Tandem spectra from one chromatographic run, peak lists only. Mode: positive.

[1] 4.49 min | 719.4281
                 mass    Relative intensity
-------------------------------------------
             229.1513                    15
             246.0889                    53
             358.2165                    28
             359.1744                   100
             360.1797                    19
             440.2811                    18
             455.2324                    16
             458.2417                    18
             472.2567                    86
             473.2598                    31
             543.3260                    26
             544.3373                    15
             554.3011                    17
             571.3284                    88
             572.3287                    28
             717.4158                    35
             717.7357                    18
             719.4347                    35

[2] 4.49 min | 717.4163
                 mass    Relative intensity
-------------------------------------------
             227.1763                    12
             229.1534                    11
             246.0905                    43
             341.2189                    10
             358.2155                    18
             359.1734                    83
             359.2087                    12
             440.2846                    22
             458.2435                    19
             471.3060                    11
             472.2600                   100
             473.2548                    15
             543.3328                    23
             554.3067                    15
             571.3259                    82
             572.3333                    21
             600.3405                    11
             717.4135                    54

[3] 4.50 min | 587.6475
                 mass    Relative intensity
-------------------------------------------
             120.0819                    62
             169.0973                    39
             186.1260                    57
             197.0907                    96
             214.1172                   100
             229.1177                    36
             229.1556                    50
             263.1377                    56
             298.1348                    37
             329.1444                    92
             330.1355                    36
             342.1997                    50
             397.2023                    58
             437.7298                    46
             517.3086                    45
             529.7818                    34
             582.2981                    45
             587.6412                    43

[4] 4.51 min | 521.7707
                 mass    Relative intensity
-------------------------------------------
              88.0378                     5
             120.0798                   100
             121.0809                    11
             217.1376                    10
             225.1684                     5
             245.1328                    10
             249.1241                     6
             263.1368                    20
             267.1368                    15
             279.1173                     5
             279.1671                    10
             314.1530                     7
             360.1508                    10
             389.2617                     5
             417.2594                    15
             418.2613                     5
             512.7572                    15
             513.2612                     8

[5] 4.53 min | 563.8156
                 mass    Relative intensity
-------------------------------------------
             102.0524                    49
             132.1013                    66
             159.0933                    44
             173.1343                    81
             198.1388                    48
             212.1428                    41
             225.1259                    68
             245.1862                    47
             254.1564                    49
             284.1640                    54
             312.1551                   100
             313.1512                    43
             318.1855                    46
             351.7064                    69
             352.2023                    44
             379.2359                    95
             397.2403                    58
             408.2390                    51

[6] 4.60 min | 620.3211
                 mass    Relative intensity
-------------------------------------------
             120.0793                    14
             120.1040                    10
             207.1101                   100
             208.1150                    19
             219.1428                    11
             229.1176                    16
             229.1818                    11
             235.1080                    89
             329.1410                    17
             334.1814                    15
             342.1949                    10
             417.2455                    17
             545.0195                    12
             545.2554                    14
             564.3081                    21
             565.3252                    13
             567.9761                    10
             581.9788                    11

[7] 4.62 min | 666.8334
                 mass    Relative intensity
-------------------------------------------
             120.0807                    27
             132.1057                    17
             136.0788                    23
             173.1265                   100
             174.1297                    39
             201.1210                    33
             202.0809                    28
             213.0876                    38
             259.1059                    23
             284.1611                    16
             331.2388                    16
             341.1458                    18
             428.2885                    35
             443.2493                    86
             591.3513                    37
             598.2545                    18
             601.7830                    20
             615.3038                    22

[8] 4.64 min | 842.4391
                 mass    Relative intensity
-------------------------------------------
             116.0693                     7
             215.1366                    12
             245.1843                     8
             276.1291                     9
             349.1687                     7
             389.2149                     7
             477.2426                     7
             539.2937                     9
             576.2989                    24
             577.2942                    15
             615.3500                     9
             680.3414                    12
             723.3719                     9
             759.8866                    12
             760.4064                    20
             839.4644                     9
             840.4491                    23
             842.4429                   100

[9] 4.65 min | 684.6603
                 mass    Relative intensity
-------------------------------------------
             180.0766                    12
             203.0676                    26
             229.1171                    13
             229.1514                    38
             235.1063                    14
             247.1097                   100
             248.1192                    13
             249.1069                    12
             263.1386                    34
             332.1149                    19
             342.2056                    22
             360.1961                    13
             377.2308                    12
             439.2484                    12
             448.1700                    12
             607.2665                    12
             676.2746                    15
             681.7817                    12

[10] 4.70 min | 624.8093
                 mass    Relative intensity
-------------------------------------------
             185.1634                    38
             187.1447                     9
             213.1559                     5
             229.1599                     5
             243.1354                     6
             247.1102                   100
             248.1130                     6
             249.1057                     5
             261.1574                     4
             285.1328                     4
             302.1707                     4
             328.1820                     4
             414.1700                     3
             444.7211                     4
             501.2553                     6
             526.0655                     4
             529.2201                     4
             622.0309                    11

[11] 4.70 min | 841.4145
                 mass    Relative intensity
-------------------------------------------
             216.0931                    20
             276.1231                    23
             332.1785                    27
             334.1731                    19
             381.1812                    28
             494.2596                    27
             511.2752                    19
             665.9088                    21
             667.3566                    19
             703.8621                    25
             757.8812                    22
             762.3895                    18
             796.8702                    24
             834.3923                    20
             838.4236                    29
             838.8225                    31
             839.4467                    75
             841.4065                   100

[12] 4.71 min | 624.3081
                 mass    Relative intensity
-------------------------------------------
             120.0856                     6
             136.0834                     5
             185.1642                    50
             201.1051                     5
             213.1610                    12
             247.1089                   100
             248.1132                     9
             249.1105                     9
             256.1385                     5
             263.1369                     7
             278.1736                     4
             339.1407                     5
             414.1721                     5
             444.7271                     6
             479.2427                     5
             487.2545                     7
             570.8623                     5
             622.0315                    10

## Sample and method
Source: Homo sapiens
MS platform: maXis
Study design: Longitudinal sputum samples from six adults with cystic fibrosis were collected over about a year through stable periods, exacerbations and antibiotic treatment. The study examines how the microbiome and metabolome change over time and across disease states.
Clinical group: cystic fibrosis
Method: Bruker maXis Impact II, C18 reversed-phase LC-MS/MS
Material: sputum
Extract: ethyl acetate and methanol
Title: Longitudinal CF Sputum Samples
